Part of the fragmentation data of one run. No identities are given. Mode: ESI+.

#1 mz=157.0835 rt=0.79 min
83.0281	9
97.0675	12
97.0984	11
99.0789	9
111.0823	14
113.9606	9
115.0731	12
136.8660	11
138.0849	9
139.0736	12
141.0533	16
141.0917	27
142.0750	10
157.0826	100

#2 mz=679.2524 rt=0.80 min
165.0798	5
269.0996	4
301.1867	4
306.0775	5
306.2897	4
315.1157	5
327.3748	4
337.1053	68
338.1056	16
365.1371	100
366.1422	18
368.1411	4
384.0613	4
627.1064	4

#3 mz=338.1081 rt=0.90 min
124.0770	17
137.0588	14
145.0879	14
178.1179	13
181.0859	16
195.1403	16
202.0820	15
206.1174	15
221.0710	12
237.2273	17
248.0829	15
268.9883	12
278.1214	13
338.1087	100

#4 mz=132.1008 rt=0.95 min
86.0944	70
87.0998	7
88.0187	10
89.9633	7
95.0466	11
97.0611	9
98.0388	9
108.0341	8
111.0194	5
113.0574	21
113.9635	30
115.0759	18
118.0346	7
132.0990	100

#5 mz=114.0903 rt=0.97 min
85.0639	5
90.9464	2
95.0483	2
96.0784	3
97.0277	2
97.0620	7
114.0900	100

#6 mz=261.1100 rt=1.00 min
107.0811	24
113.0943	23
132.0997	22
140.0776	22
144.1081	23
159.0797	26
171.0869	25
180.0894	42
191.1460	23
203.0612	22
207.1435	22
217.0748	21
243.2355	25
261.1110	100

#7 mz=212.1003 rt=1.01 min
99.0453	5
105.0327	45
106.0332	14
107.0468	5
123.0409	5
124.8401	5
125.0564	5
149.0595	100
150.0627	10
153.0506	5
153.0944	5
168.0661	6
195.1229	15
212.0987	5

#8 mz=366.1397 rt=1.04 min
162.0011	23
167.0697	21
183.0991	39
185.0797	39
207.1061	21
223.0378	21
233.0797	57
234.0832	26
253.0735	24
271.1052	27
291.2005	23
303.1178	21
347.3177	23
366.1382	100

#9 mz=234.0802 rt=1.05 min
75.0632	16
117.0582	15
143.0646	14
143.1026	17
159.9834	13
167.0800	19
167.1497	14
195.0571	16
199.0936	33
200.0863	15
205.0173	17
210.0429	13
226.1749	15
234.0818	100

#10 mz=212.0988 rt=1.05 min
105.0329	28
125.0980	5
133.0905	5
146.9736	5
149.0591	100
149.1311	5
150.0619	18
151.0367	6
153.0552	6
167.0700	11
171.0659	4
193.0826	4
195.1241	4
199.0585	4

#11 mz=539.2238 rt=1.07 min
150.0551	8
169.1139	8
225.1102	31
226.1168	8
228.1284	9
299.0652	8
331.0933	8
333.3687	10
337.1040	100
338.1092	34
339.1124	14
365.1350	18
379.0445	9
385.1058	8

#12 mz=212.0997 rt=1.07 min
95.0621	5
105.0326	46
106.0382	6
111.0781	4
123.0403	6
125.0566	4
149.0588	100
150.0621	5
151.0644	5
165.0542	4
169.0364	5
170.1184	5
177.0532	6
181.0858	4

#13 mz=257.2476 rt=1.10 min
85.1041	57
90.0627	42
131.1001	44
143.1125	41
163.0729	93
167.0857	40
171.0817	39
179.0013	42
195.0518	39
200.0866	39
215.0335	42
220.1384	42
248.0883	45
257.2491	100

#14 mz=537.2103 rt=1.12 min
149.0561	8
152.9325	8
175.1119	10
183.0977	9
193.0139	11
223.0907	16
225.1106	40
233.0730	10
267.2475	12
325.2312	9
337.1070	100
338.1078	37
349.2101	10
459.1361	9

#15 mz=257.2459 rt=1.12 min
76.9611	26
107.0365	29
125.0935	39
141.0840	28
163.0752	100
180.0921	34
183.0304	27
187.0676	29
207.0492	30
233.1580	29
233.2217	26
239.1269	28
239.1537	35
257.2472	38

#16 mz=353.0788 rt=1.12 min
105.0305	56
114.0943	50
135.1089	45
157.0853	100
163.1978	47
169.0468	48
183.0973	65
191.0636	50
195.0603	56
199.0925	48
201.0495	65
209.1195	47
215.0335	48
351.2062	94

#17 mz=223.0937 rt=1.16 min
97.0976	15
132.0600	15
137.0846	13
141.0863	14
142.9102	15
149.0948	14
158.9718	14
159.9684	15
177.1140	20
182.9872	14
183.0625	13
193.0745	13
195.0989	13
223.0956	100

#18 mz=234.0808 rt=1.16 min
97.0611	53
98.9582	63
105.0316	78
112.0860	76
113.0625	79
127.0396	56
137.9541	78
159.0621	56
167.0781	57
175.0881	54
189.0383	58
211.1234	70
218.0764	64
234.0793	100

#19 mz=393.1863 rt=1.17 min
102.0510	14
141.9447	18
155.0068	16
181.0804	16
190.1413	18
195.1161	19
233.0788	100
234.0815	29
275.1197	15
309.1943	18
311.1723	16
314.0684	19
360.1748	14
377.2199	15

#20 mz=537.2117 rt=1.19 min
138.8685	7
186.0113	9
225.1104	24
231.7394	8
261.9315	7
337.1042	100
337.1599	8
338.1126	18
357.1631	9
365.1407	10
367.0468	7
372.1064	7
409.1763	7
423.2521	9

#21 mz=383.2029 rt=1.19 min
97.9326	21
183.0974	100
199.0895	23
201.1000	24
209.1251	25
223.0945	93
225.1105	55
237.1265	22
252.1259	25
253.0199	30
318.9025	21
320.0679	24
378.0736	23
381.1332	24

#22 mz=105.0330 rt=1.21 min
77.0326	20
105.0313	100

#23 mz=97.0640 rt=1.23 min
97.0298	41
97.0624	100

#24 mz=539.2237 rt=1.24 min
149.0536	17
181.0536	10
225.1101	34
226.2109	10
237.1112	9
239.1388	9
320.1070	10
337.1060	100
338.1090	40
339.1128	13
365.1390	12
366.1357	16
379.1837	9
472.5514	12

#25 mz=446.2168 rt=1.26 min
132.1024	100
141.0863	52
199.0672	57
205.1002	52
227.1688	45
229.2016	46
237.0838	47
244.1230	48
249.1553	54
261.1087	45
320.0681	53
351.0959	45
411.1492	50
426.1117	58

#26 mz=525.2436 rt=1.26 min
132.9479	16
222.0299	17
261.1140	19
265.1004	17
267.1271	16
316.1115	15
337.1025	100
338.1036	33
350.0760	17
365.1342	61
366.1400	35
384.1002	14
413.1306	16
482.3897	17

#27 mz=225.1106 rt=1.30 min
97.9700	17
99.0433	18
109.0989	18
110.1060	22
114.1028	22
117.0734	19
138.0452	18
157.0703	18
165.0900	17
167.0291	20
198.1455	19
209.1516	19
212.0212	18
225.1089	100

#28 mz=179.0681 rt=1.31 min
95.0466	100
116.9701	50
123.0806	56
126.0959	71
137.0590	51
143.1055	54
144.1391	48
147.0461	53
159.0421	59
165.0670	52
168.0686	53
171.0885	53
177.1140	49
179.0693	53

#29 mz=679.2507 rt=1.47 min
163.0733	3
228.1134	4
250.0156	3
251.1768	3
271.0530	3
273.0399	3
335.1749	4
337.1063	35
338.1097	17
339.1098	4
361.1866	3
365.1346	100
366.1401	27
367.1477	5

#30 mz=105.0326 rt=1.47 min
93.7776	18
105.0322	100

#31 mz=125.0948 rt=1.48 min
83.0480	6
83.0838	9
88.9293	6
97.0075	9
97.0985	8
107.0856	17
108.0879	6
125.0940	100

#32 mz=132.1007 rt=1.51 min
86.0953	20
88.0167	9
97.0276	8
97.1119	8
97.9895	5
110.0245	12
113.0624	16
113.9667	9
114.0643	7
115.0735	6
118.0442	10
121.0401	11
123.0473	11
132.1010	100

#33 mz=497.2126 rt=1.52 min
125.0643	4
184.1046	4
185.0789	13
217.0520	4
224.0720	5
264.0652	4
291.1053	5
309.1636	4
337.1048	100
337.1512	9
337.2045	4
338.1063	31
339.1115	7
351.1212	4

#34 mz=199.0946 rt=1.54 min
107.0815	22
111.0423	26
111.0821	24
121.0598	42
124.0814	25
150.0597	25
155.1105	23
157.0177	25
159.9732	25
163.0298	21
165.0947	23
181.0854	30
183.0986	36
199.0938	100

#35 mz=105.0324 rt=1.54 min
77.0394	53
81.0313	36
84.9554	41
102.0288	51
105.0329	100

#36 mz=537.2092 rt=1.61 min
176.1260	5
183.0948	5
225.1080	23
277.0983	6
290.0350	7
307.1459	6
309.0580	7
332.3206	10
337.1042	100
338.1072	16
339.1425	6
343.1131	6
361.1979	5
369.1445	7

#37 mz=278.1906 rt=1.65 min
92.0519	22
105.0671	23
140.0799	22
148.1183	27
159.0993	20
181.0403	20
191.0854	25
204.0737	22
214.1074	22
219.0572	22
219.1101	23
221.0771	24
249.0862	21
278.1922	100

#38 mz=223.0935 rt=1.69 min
107.0857	14
141.9564	13
159.0494	17
169.0879	12
171.0347	13
187.1298	12
195.0405	16
197.0472	12
199.0249	12
201.0802	16
204.1474	17
206.0861	12
207.0489	13
223.0961	100

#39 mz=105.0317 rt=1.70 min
77.0342	20
90.0142	26
105.0321	100

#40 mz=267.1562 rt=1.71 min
136.0600	24
145.0975	41
160.0739	20
183.1001	19
185.0067	22
189.1284	20
190.1028	20
207.0575	22
210.1179	19
220.0968	20
228.1493	21
251.1280	19
251.1978	23
267.1557	100

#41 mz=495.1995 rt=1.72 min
87.0405	5
185.0529	5
185.0815	13
209.0763	5
209.1568	4
227.0968	5
265.1198	5
275.0209	5
299.1123	5
317.8669	5
337.1059	100
337.1555	6
338.1096	19
339.1114	5

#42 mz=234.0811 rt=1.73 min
105.0468	31
139.0724	34
144.1069	28
171.0635	34
174.8489	28
175.0927	35
181.0082	31
182.1252	52
201.0775	32
207.0348	27
207.0949	31
215.1209	29
217.1105	48
234.0801	100

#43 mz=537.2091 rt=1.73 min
133.0258	4
149.0609	6
151.9948	4
181.0831	6
205.0887	5
208.1174	4
225.1121	7
225.1628	5
226.1183	4
284.1242	5
337.1041	100
338.1073	16
345.1210	4
365.1355	11

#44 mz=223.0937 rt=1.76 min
113.0541	9
137.0613	10
147.0774	9
153.1292	11
159.0647	15
167.0728	10
174.0481	14
179.0585	11
179.0824	10
179.1436	10
181.1232	10
183.1406	10
204.0624	11
223.0955	100

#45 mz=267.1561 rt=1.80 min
83.0825	94
97.0220	83
99.0473	79
116.0775	90
128.0747	86
131.0819	84
132.1286	90
141.0887	84
162.0874	94
167.0369	90
177.0866	99
187.0757	100
201.0184	100
249.0580	96

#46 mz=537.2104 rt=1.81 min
149.1436	4
163.0735	4
185.1126	7
222.0864	5
223.0912	7
225.1103	17
226.1071	5
251.1299	7
277.1450	5
337.1058	100
338.1068	23
339.1080	5
365.1333	19
515.3110	4

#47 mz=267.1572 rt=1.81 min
126.1005	25
156.1103	24
172.1157	28
173.0959	24
173.1316	25
180.0522	28
181.0887	27
191.1034	25
199.0926	23
205.0861	34
209.1304	25
241.1105	22
263.0204	33
267.1558	100

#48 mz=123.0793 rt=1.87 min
79.0485	37
88.0233	31
91.0203	37
96.0473	39
98.0683	26
100.0308	44
105.0682	37
111.0382	100
123.0813	90

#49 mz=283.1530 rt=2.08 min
99.0552	19
101.0575	17
145.1001	16
183.0680	16
203.2199	17
223.0910	15
239.0621	19
247.1252	22
264.1064	19
264.1248	15
265.1392	35
273.0531	17
274.1086	16
283.1512	100

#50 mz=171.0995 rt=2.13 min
81.0656	12
89.0250	11
99.0434	13
99.0790	13
107.0242	12
125.0950	21
126.0358	10
135.0847	11
142.0560	14
143.1077	14
153.0951	11
159.0673	13
169.1762	11
171.0993	100

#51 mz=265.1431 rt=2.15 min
82.0259	50
83.0844	53
121.1017	51
155.0788	50
157.9911	53
165.0825	49
203.1006	75
205.0804	80
217.0819	47
217.1250	75
241.1136	51
247.0844	56
254.7655	46
265.1445	100

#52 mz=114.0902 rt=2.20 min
81.0154	18
95.9987	14
96.0123	10
97.0658	12
114.0897	100

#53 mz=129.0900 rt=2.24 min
83.0851	86
98.0271	50
111.0815	64
111.9767	68
112.1029	86
129.0910	100

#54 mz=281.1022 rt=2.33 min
105.0754	44
127.0372	97
129.0717	44
159.0807	62
185.0794	46
187.0459	45
187.0786	70
211.0587	45
223.0938	45
251.0920	59
259.0661	100
263.0943	83
265.1426	76
268.0675	74

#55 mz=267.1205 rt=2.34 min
95.0467	16
109.0615	17
112.0925	17
151.1066	17
162.9643	16
180.1109	16
191.1060	21
195.1269	17
205.0348	21
222.8632	17
249.1117	35
250.1139	16
251.0968	17
267.1201	100

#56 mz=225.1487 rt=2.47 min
95.0832	79
109.0990	76
123.0807	82
149.0976	54
155.0697	71
161.0955	46
165.0877	58
167.1090	84
181.0497	100
189.1273	64
203.0899	48
207.1380	73
209.1140	48
215.0571	46

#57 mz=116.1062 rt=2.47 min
98.0607	9
99.0415	8
99.0791	8
116.1065	100

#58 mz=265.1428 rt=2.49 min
121.1031	31
148.0558	24
151.1166	25
152.0565	30
165.1108	26
173.0948	41
211.0301	24
221.0825	23
229.1393	36
247.1592	31
249.1166	41
249.1505	32
255.1309	48
265.1444	100

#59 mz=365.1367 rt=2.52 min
120.0810	11
123.0460	9
143.0649	8
161.1046	9
167.1089	8
171.1027	16
181.1074	9
223.1660	8
241.1352	9
246.0776	8
289.0443	9
328.1488	8
336.1004	8
365.1379	100

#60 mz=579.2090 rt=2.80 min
167.0690	45
181.0491	23
233.0812	23
265.1053	16
265.1441	13
267.1544	47
321.1278	15
337.1053	84
338.1115	20
387.1457	24
417.1555	100
418.1590	23
419.1663	12
579.2087	26

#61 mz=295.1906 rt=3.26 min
95.0842	45
99.0418	56
127.0761	50
135.0787	49
153.0899	56
165.0911	57
167.1062	50
201.1258	47
211.0784	50
211.1324	72
259.1722	60
277.1755	77
279.1375	100
295.1870	59

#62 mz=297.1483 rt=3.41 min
125.0578	33
125.0956	32
127.1090	32
153.0889	50
212.1329	39
217.1166	47
221.0918	32
223.0885	35
237.0895	32
251.1024	28
277.1820	50
279.1365	44
281.1475	27
297.1498	100

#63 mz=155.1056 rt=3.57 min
81.0958	43
83.0842	27
93.0670	46
95.0485	29
95.0841	55
97.0669	29
109.0993	69
116.0389	31
119.0815	36
129.0708	43
137.0951	28
138.1011	27
139.0723	37
155.1072	100

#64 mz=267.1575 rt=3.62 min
93.0667	11
99.0418	13
105.0692	7
117.0669	8
127.0748	13
135.1258	7
138.1573	8
149.0597	12
151.0710	8
207.1383	9
209.1144	11
233.1510	15
249.1467	18
267.1559	100

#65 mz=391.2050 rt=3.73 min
129.0912	9
167.1036	8
177.0902	8
217.1073	10
217.1411	17
227.1293	17
228.1345	8
245.1372	18
258.1350	10
359.1985	8
376.2477	8
389.2015	17
389.2520	14
391.2097	100

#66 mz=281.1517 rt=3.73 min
107.0480	74
111.0467	34
140.0846	33
167.0753	33
194.0730	35
211.0741	76
212.0746	35
221.1008	35
225.0925	44
228.1195	32
247.1292	61
263.1246	37
279.1271	36
281.1548	100

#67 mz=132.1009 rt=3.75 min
86.0945	82
86.1111	21
87.0961	6
97.0259	16
105.0631	13
114.9558	11
132.0998	100

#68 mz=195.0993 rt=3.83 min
109.0644	29
113.0583	54
115.0517	33
121.0972	39
126.0467	29
133.0959	33
135.0648	36
149.1458	30
160.1168	28
176.0730	31
179.1090	32
187.0592	28
192.1475	32
195.1004	100

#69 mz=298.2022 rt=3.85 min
99.0781	15
126.0927	15
128.1108	13
139.0783	13
142.0923	13
149.1301	19
167.0730	16
195.1040	27
237.0913	17
265.1406	14
279.1972	15
280.1895	24
281.1731	31
298.2034	100

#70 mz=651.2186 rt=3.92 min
83.0480	8
179.1045	5
181.0481	5
184.0745	11
208.1344	4
325.1826	4
335.1806	8
337.1045	100
337.2050	5
338.1084	13
339.1131	6
351.2154	5
649.3375	7
649.3973	5

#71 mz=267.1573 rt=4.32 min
87.0386	14
109.0276	28
119.0839	23
121.0600	16
121.1038	22
133.0992	36
149.0584	15
167.0702	16
223.2251	16
231.1302	18
233.1882	25
249.1470	35
250.1539	20
267.1552	100

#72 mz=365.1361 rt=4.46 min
109.0656	11
151.1090	17
161.1347	11
167.0703	15
187.1546	12
205.1230	17
211.0928	12
289.1557	11
306.1610	11
347.2093	14
363.1776	19
363.2152	21
363.2450	13
365.1378	100

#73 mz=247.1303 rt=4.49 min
88.1102	8
125.0945	10
126.0580	10
143.0696	10
150.0626	9
153.0997	12
187.1410	8
203.1213	9
211.1348	16
211.1684	9
212.1343	11
226.1005	12
234.0999	8
247.1308	100

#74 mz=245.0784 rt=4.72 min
133.0969	10
149.0973	12
153.0881	11
159.0621	13
175.1486	11
183.0949	12
185.1502	14
197.0613	10
199.1738	12
209.1546	11
219.1425	11
222.9491	10
227.1627	17
245.0794	100

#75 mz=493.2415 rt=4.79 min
209.1295	20
247.1826	26
249.1112	30
261.1217	26
285.1804	24
301.2144	25
305.1367	31
309.2005	24
329.1830	23
455.3427	21
477.3198	23
491.2639	33
491.2974	29
493.2430	100

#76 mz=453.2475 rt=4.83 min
123.1137	7
127.1079	4
138.0864	4
149.1021	4
225.1270	6
227.1292	6
251.1674	7
261.1087	5
265.1489	6
267.1563	4
419.2476	6
437.2589	5
451.2670	13
453.2462	100

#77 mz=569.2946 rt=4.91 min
109.1009	24
137.0590	23
184.0726	27
227.1276	33
237.1099	23
261.1080	26
269.1333	25
381.1922	35
501.2878	24
533.3146	23
551.2903	32
566.3774	48
567.3176	41
569.2977	100

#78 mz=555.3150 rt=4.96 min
143.1075	17
153.0933	12
181.0482	12
191.1412	15
215.1401	13
227.1269	14
272.1668	13
395.2001	18
521.3473	14
536.3364	13
538.3452	16
553.2717	13
553.3197	13
555.3146	100

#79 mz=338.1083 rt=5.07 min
133.0991	9
135.1203	8
136.0555	8
138.0521	13
147.1159	8
154.1294	8
172.1362	8
205.0829	8
261.1053	8
279.2199	8
304.2368	8
305.2014	9
336.1508	13
338.1083	100

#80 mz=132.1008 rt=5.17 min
86.0948	100
87.0924	10
132.1002	78

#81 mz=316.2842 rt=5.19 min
105.0314	17
121.0971	3
135.1140	3
149.0589	100
150.0620	11
151.0692	3
169.1293	3
223.2042	4
263.2361	3
279.2301	7
280.2326	5
280.2606	4
281.2164	3
316.2849	5

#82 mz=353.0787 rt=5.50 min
95.0835	48
105.0334	30
109.1030	34
149.0596	34
156.0406	28
167.1027	32
171.1129	29
219.1750	36
226.2679	29
243.0836	29
249.0423	28
267.0525	33
351.2580	38
353.0775	100

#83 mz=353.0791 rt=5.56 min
101.0555	24
102.0873	23
118.0865	25
171.1216	24
215.1443	26
219.1515	24
243.0837	23
279.2320	23
319.1904	26
319.2308	32
336.1695	25
337.2404	25
351.0476	31
353.0758	100

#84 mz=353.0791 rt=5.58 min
99.0776	76
119.0823	76
124.0795	44
184.0754	49
245.2269	68
247.1138	53
259.1115	46
261.2209	58
313.2061	68
335.1934	55
336.2278	56
337.2323	49
351.2122	100
353.0791	98

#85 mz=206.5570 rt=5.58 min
105.0323	100
106.0327	27
149.1338	32
155.1059	26
160.9901	69
163.1496	28
179.0027	32
188.1322	23
189.1314	29
195.0501	42
196.1138	64
197.0137	36
200.9846	32
204.0533	34

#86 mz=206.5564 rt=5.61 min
83.0806	17
95.0447	16
105.0324	100
107.0858	15
141.9944	15
160.9927	39
179.0011	15
186.1035	15
189.1641	27
194.8768	15
195.0156	16
195.0462	25
196.1190	15
204.0525	18

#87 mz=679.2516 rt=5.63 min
184.0726	7
337.1048	65
338.1068	10
355.2830	5
365.1353	100
365.1866	5
365.2332	4
366.1396	12
367.1424	3
367.2431	5
644.4247	3
676.4003	4
677.3901	7
677.4437	4

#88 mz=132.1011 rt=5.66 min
85.9388	13
86.0950	44
87.0999	12
87.1129	13
93.9916	14
97.0299	11
113.9564	2
115.9385	3
132.1021	100

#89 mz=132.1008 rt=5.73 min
86.0957	34
86.1138	9
87.0988	7
114.0900	7
132.1009	100

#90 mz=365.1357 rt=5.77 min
105.0326	8
150.0966	7
155.1406	7
175.0751	8
176.0997	7
197.0726	7
204.1874	7
205.0490	7
230.0692	8
329.2694	13
347.1811	7
353.0765	7
363.2145	10
365.1372	100

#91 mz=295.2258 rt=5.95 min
79.0539	35
93.0726	38
97.0614	49
97.1013	45
109.0677	42
147.1185	39
161.1297	51
179.1422	52
181.1257	37
182.0414	47
249.2201	74
259.2076	63
277.2175	100
295.2234	81

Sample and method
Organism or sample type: Homo sapiens
Instrument: maXis
Preparation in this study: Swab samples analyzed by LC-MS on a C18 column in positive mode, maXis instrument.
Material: skin swab, navel
Method: C18 column, positive mode, maXis
Project: Surferbiome London
Keywords: surferbiome, american gut
MassIVE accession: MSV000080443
